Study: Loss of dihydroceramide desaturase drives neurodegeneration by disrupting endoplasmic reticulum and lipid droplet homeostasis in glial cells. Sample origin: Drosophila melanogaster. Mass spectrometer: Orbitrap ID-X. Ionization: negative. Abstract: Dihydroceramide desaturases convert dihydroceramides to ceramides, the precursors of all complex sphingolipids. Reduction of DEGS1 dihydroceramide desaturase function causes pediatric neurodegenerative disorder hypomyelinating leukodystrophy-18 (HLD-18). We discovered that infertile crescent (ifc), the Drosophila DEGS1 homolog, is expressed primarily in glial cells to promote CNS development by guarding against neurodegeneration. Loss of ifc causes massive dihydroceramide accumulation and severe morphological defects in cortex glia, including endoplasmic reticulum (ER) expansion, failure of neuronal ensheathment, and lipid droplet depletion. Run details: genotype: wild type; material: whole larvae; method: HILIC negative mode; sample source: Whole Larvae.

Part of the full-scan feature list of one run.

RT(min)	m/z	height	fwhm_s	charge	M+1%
2.72	96.970	1.4e5	9	-	-
2.72	91.022	9.5e4	15	-	-
2.72	202.072	8.9e4	3	-	-
2.72	114.056	3.5e4	21	-	-
2.72	113.036	2.8e4	59	-	-
2.72	279.049	2.8e4	4	-	-
2.72	196.065	1.9e4	3	-	-
2.72	137.892	1.5e4	29	-	-
2.72	159.103	1.3e4	56	-	-
2.72	116.929	4.9e4	20	-	-
2.72	256.237	3.6e4	58	-	-
2.72	116.025	3.6e4	43	-	-
2.72	136.943	3.5e4	16	-	-
2.72	187.098	2.8e4	21	-	-
2.72	159.031	2.0e4	24	-	-
2.72	157.087	1.2e4	27	-	-
2.73	325.184	1.6e4	17	-	-
2.74	121.041	2.9e4	61	-	-
2.74	130.931	1.4e4	88	-	-
2.75	136.892	1.0e5	10	-	-
2.75	157.123	7.1e4	76	-	-
2.75	114.936	1.3e4	3	-	-
2.75	144.111	1.3e4	9	-	-
2.75	92.928	4.0e4	16	-	-
2.75	281.027	1.7e4	4	-	-
2.76	283.264	1.4e5	71	-	-
2.76	134.047	6.5e4	14	-	-
2.76	152.035	6.2e4	10	-	-
2.76	244.060	2.7e4	11	-	-
2.76	132.900	1.9e4	26	-	-
2.76	248.054	1.4e4	19	-	-
2.77	202.071	1.5e5	4	-	-
2.77	76.970	1.1e5	12	-	-
2.77	83.025	1.1e5	7	-	-
2.77	202.084	8.6e4	5	-	-
2.77	155.002	5.1e4	47	-	-
2.77	487.133	5.0e4	7	1	16
2.77	173.489	4.9e4	7	-	-
2.77	135.895	3.8e4	21	-	-
2.77	130.041	1.7e4	33	-	-
